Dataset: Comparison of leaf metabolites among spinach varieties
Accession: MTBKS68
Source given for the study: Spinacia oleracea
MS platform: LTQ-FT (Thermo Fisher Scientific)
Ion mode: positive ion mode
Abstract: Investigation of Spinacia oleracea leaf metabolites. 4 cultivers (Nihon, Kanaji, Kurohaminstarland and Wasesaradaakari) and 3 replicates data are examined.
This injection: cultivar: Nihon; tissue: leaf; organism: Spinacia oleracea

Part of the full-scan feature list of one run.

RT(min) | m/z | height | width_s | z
43.67 | 378.028 | 2.1e4 | 85 | -
43.67 | 1133.743 | 1.9e4 | 42 | -
43.67 | 769.558 | 1.4e4 | 26 | -
43.67 | 960.576 | 1.4e4 | 77 | -
43.67 | 394.326 | 1.2e4 | 36 | -
43.67 | 143.118 | 1.1e4 | 36 | -
43.67 | 613.445 | 1.0e4 | 14 | -
43.67 | 760.556 | 9.7e3 | 54 | -
43.67 | 188.021 | 8.7e3 | 22 | -
43.71 | 968.632 | 3.3e4 | 69 | -
43.71 | 488.260 | 5.6e3 | 16 | -
43.74 | 617.513 | 1.0e4 | 14 | -
43.77 | 462.394 | 2.7e4 | 57 | -
43.77 | 394.320 | 1.6e4 | 48 | -
43.77 | 939.573 | 1.1e4 | 28 | -
43.77 | 393.796 | 7.5e3 | 48 | -
43.81 | 954.594 | 5.2e4 | 18 | -
43.81 | 376.042 | 3.5e4 | 16 | -
43.81 | 1132.739 | 2.5e4 | 160 | -
43.81 | 1279.710 | 1.5e4 | 79 | -
43.81 | 678.471 | 1.1e4 | 18 | -
43.81 | 1007.644 | 1.1e4 | 57 | -
43.84 | 236.184 | 4.7e4 | 20 | -
43.84 | 551.425 | 3.0e4 | 71 | -
43.84 | 957.626 | 2.3e4 | 32 | -
43.84 | 776.525 | 1.4e4 | 26 | -
43.84 | 463.397 | 1.4e4 | 43 | -
43.84 | 143.118 | 8.4e3 | 20 | -
43.84 | 760.601 | 7.7e3 | 44 | -
43.87 | 789.611 | 2.8e4 | 79 | -
43.87 | 142.097 | 2.0e4 | 20 | -
43.87 | 610.211 | 6.6e3 | 26 | -
43.87 | 380.037 | 5.4e3 | 18 | -
43.91 | 1495.750 | 1.6e4 | 43 | -
43.91 | 477.294 | 1.4e4 | 38 | -
43.91 | 956.647 | 8.6e3 | 20 | -
43.91 | 939.550 | 8.2e3 | 18 | -
43.94 | 306.738 | 1.0e4 | 49 | -
43.97 | 376.030 | 2.4e4 | 242 | -
43.97 | 949.078 | 1.0e4 | 22 | -
43.97 | 1278.708 | 1.0e4 | 12 | -
43.97 | 380.025 | 7.9e3 | 69 | -
43.97 | 613.513 | 6.9e3 | 12 | -
43.97 | 609.241 | 6.5e3 | 30 | -
43.97 | 306.747 | 6.4e3 | 26 | -
43.97 | 376.023 | 5.5e3 | 10 | -
44.01 | 142.097 | 2.2e4 | 8 | -
44.01 | 786.538 | 1.6e4 | 18 | -
44.01 | 612.208 | 9.0e3 | 55 | -
44.01 | 189.018 | 8.6e3 | 16 | -
44.04 | 188.019 | 9.6e3 | 18 | -
44.04 | 304.644 | 6.5e3 | 10 | -
44.08 | 376.042 | 3.1e4 | 41 | -
44.08 | 975.546 | 1.6e4 | 36 | -
44.08 | 756.585 | 7.3e3 | 24 | -
44.08 | 1118.661 | 7.1e3 | 30 | -
44.08 | 540.955 | 6.0e3 | 18 | -
44.11 | 266.232 | 2.4e4 | 32 | -
44.11 | 393.309 | 5.1e3 | 18 | -
44.11 | 609.310 | 4.9e3 | 30 | -
44.14 | 480.784 | 7.2e3 | 12 | -
44.18 | 143.118 | 8.8e3 | 37 | -
44.21 | 1120.729 | 2.3e4 | 103 | -
44.24 | 757.526 | 1.8e4 | 37 | -
44.24 | 335.258 | 8.7e3 | 24 | -
44.24 | 540.934 | 6.4e3 | 43 | -
44.28 | 477.798 | 4.4e3 | 14 | -
44.35 | 540.599 | 9.2e3 | 43 | -
44.35 | 1278.704 | 8.4e3 | 14 | -
44.41 | 142.097 | 1.8e4 | 41 | -
44.41 | 578.303 | 7.5e3 | 22 | -
44.45 | 835.534 | 3.9e4 | 199 | -
44.45 | 376.032 | 1.7e4 | 12 | -
44.45 | 787.540 | 3.7e3 | 20 | -
44.48 | 189.018 | 6.8e3 | 26 | -
44.48 | 955.664 | 4.7e3 | 31 | -
44.52 | 552.427 | 9.2e3 | 14 | -
44.52 | 393.295 | 7.0e3 | 33 | -
44.55 | 541.281 | 2.8e4 | 37 | -
44.55 | 787.590 | 2.6e4 | 31 | -
44.58 | 810.433 | 1.0e4 | 133 | -
44.58 | 488.262 | 5.1e3 | 31 | -
44.65 | 658.416 | 1.4e4 | 10 | -
44.65 | 1021.542 | 1.1e4 | 85 | -
44.65 | 1123.614 | 6.7e3 | 45 | -
44.69 | 188.020 | 9.2e3 | 31 | -
44.69 | 188.016 | 4.0e3 | 16 | -
44.75 | 1118.660 | 4.8e3 | 10 | -
44.75 | 393.796 | 3.7e3 | 14 | -
44.75 | 236.178 | 3.4e3 | 29 | -
44.79 | 236.184 | 4.1e4 | 25 | -
44.79 | 810.951 | 3.2e3 | 16 | -
44.82 | 142.097 | 1.9e4 | 58 | -
44.82 | 470.357 | 1.6e4 | 96 | -
44.82 | 811.403 | 1.2e4 | 12 | -
44.82 | 327.271 | 7.1e3 | 57 | -
44.82 | 837.538 | 5.1e3 | 16 | -
44.86 | 376.032 | 3.3e4 | 26 | -
44.86 | 523.358 | 1.5e4 | 18 | -
44.86 | 378.029 | 1.5e4 | 41 | -
44.86 | 394.342 | 7.3e3 | 18 | -
44.86 | 756.586 | 7.2e3 | 18 | -
44.86 | 304.645 | 4.8e3 | 18 | -
44.89 | 763.495 | 1.1e4 | 30 | -
44.92 | 958.647 | 1.1e4 | 51 | -
44.92 | 189.018 | 7.7e3 | 22 | -
44.96 | 522.355 | 4.5e4 | 20 | -
44.99 | 862.553 | 9.7e3 | 37 | -
45.03 | 762.491 | 2.8e4 | 36 | -
45.03 | 143.118 | 1.1e4 | 38 | -
45.03 | 415.448 | 7.1e3 | 20 | -
45.03 | 1101.640 | 5.5e3 | 17 | -
45.03 | 188.017 | 5.4e3 | 16 | -
45.03 | 760.555 | 4.9e3 | 20 | -
45.06 | 235.178 | 3.4e4 | 10 | -
45.06 | 810.399 | 1.4e4 | 12 | -
45.06 | 327.271 | 9.3e3 | 8 | -
45.09 | 636.423 | 1.7e4 | 32 | 1
45.09 | 1495.740 | 1.5e4 | 34 | -
45.09 | 188.019 | 8.8e3 | 19 | -
45.12 | 377.041 | 5.0e4 | 19 | -
45.12 | 756.570 | 6.9e3 | 29 | -
45.12 | 540.599 | 5.4e3 | 31 | -
45.16 | 968.631 | 8.3e3 | 8 | -
45.25 | 540.620 | 1.1e4 | 29 | -
45.25 | 788.511 | 5.6e3 | 11 | -
45.25 | 954.659 | 4.6e3 | 19 | -
45.28 | 787.589 | 2.2e4 | 59 | -
45.28 | 787.638 | 8.4e3 | 19 | -
45.28 | 189.018 | 6.8e3 | 47 | -
45.28 | 394.327 | 6.8e3 | 17 | -
45.28 | 345.282 | 4.9e3 | 19 | -
45.32 | 552.428 | 9.0e3 | 17 | -
45.35 | 1495.748 | 1.1e4 | 28 | -
45.35 | 300.713 | 9.9e3 | 37 | -
45.35 | 613.493 | 5.4e3 | 20 | -
45.35 | 618.423 | 5.0e3 | 27 | -
45.38 | 601.408 | 1.9e4 | 41 | -
45.38 | 861.549 | 1.5e4 | 86 | -
45.38 | 382.029 | 1.1e4 | 52 | -
45.38 | 601.443 | 7.1e3 | 30 | -
45.38 | 774.563 | 6.6e3 | 18 | -
45.38 | 938.547 | 4.5e3 | 15 | -
45.41 | 469.353 | 3.4e4 | 238 | -
45.41 | 266.232 | 2.3e4 | 45 | -
45.41 | 836.537 | 2.2e4 | 146 | 1
45.41 | 601.435 | 1.9e4 | 31 | -
45.41 | 852.560 | 1.7e4 | 68 | -
45.41 | 540.933 | 5.6e3 | 25 | -
45.41 | 835.496 | 5.2e3 | 52 | 1
45.41 | 378.046 | 4.0e3 | 20 | -
45.44 | 660.423 | 2.3e4 | 10 | -
45.44 | 575.504 | 6.6e3 | 8 | -
45.48 | 376.042 | 2.1e4 | 12 | -
45.48 | 1214.784 | 7.6e3 | 16 | -
45.51 | 1124.619 | 6.9e3 | 23 | -
45.54 | 603.432 | 2.4e4 | 47 | -
45.58 | 393.803 | 7.0e3 | 39 | -
45.58 | 300.709 | 5.8e3 | 27 | -
45.61 | 394.314 | 1.1e4 | 55 | -
45.61 | 377.033 | 4.5e3 | 34 | -
45.64 | 541.281 | 2.7e4 | 91 | -
45.64 | 551.351 | 1.1e4 | 106 | -
45.64 | 602.438 | 8.1e3 | 49 | -
45.64 | 235.165 | 4.6e3 | 20 | -
45.67 | 377.041 | 4.6e4 | 26 | -
45.67 | 583.414 | 3.0e4 | 12 | 1
45.71 | 249.181 | 5.0e3 | 44 | -
45.78 | 878.575 | 1.0e4 | 40 | -
45.78 | 811.403 | 8.7e3 | 17 | -
45.81 | 757.524 | 4.8e3 | 22 | -
45.81 | 188.017 | 4.6e3 | 44 | -
45.84 | 142.097 | 1.3e4 | 19 | -
45.84 | 862.553 | 7.8e3 | 21 | -
45.84 | 837.539 | 5.8e3 | 29 | -
45.88 | 188.019 | 7.6e3 | 25 | -
45.92 | 266.232 | 1.9e4 | 56 | -
45.92 | 811.380 | 7.2e3 | 58 | -
45.92 | 1123.714 | 5.5e3 | 21 | -
45.95 | 377.041 | 3.8e4 | 23 | -
45.95 | 143.118 | 8.7e3 | 40 | -
46.05 | 540.599 | 7.4e3 | 53 | -
46.12 | 853.563 | 8.9e3 | 124 | -
46.12 | 955.570 | 4.1e3 | 25 | -
46.15 | 676.418 | 8.9e3 | 12 | -
46.19 | 810.399 | 1.7e4 | 20 | -
46.19 | 619.435 | 7.8e3 | 8 | -
46.19 | 610.268 | 7.0e3 | 106 | -
46.19 | 380.036 | 5.9e3 | 16 | -
46.26 | 565.404 | 3.6e4 | 12 | 1
46.26 | 810.433 | 9.9e3 | 82 | -
46.26 | 612.289 | 5.9e3 | 12 | -
46.26 | 280.248 | 5.6e3 | 16 | -
46.29 | 345.282 | 4.9e3 | 18 | -
46.36 | 811.919 | 1.7e4 | 233 | -
46.36 | 142.097 | 1.2e4 | 34 | -
46.36 | 842.563 | 8.3e3 | 16 | -
46.36 | 760.555 | 5.2e3 | 14 | -
46.36 | 775.565 | 3.7e3 | 10 | -
46.39 | 236.184 | 3.6e4 | 26 | -
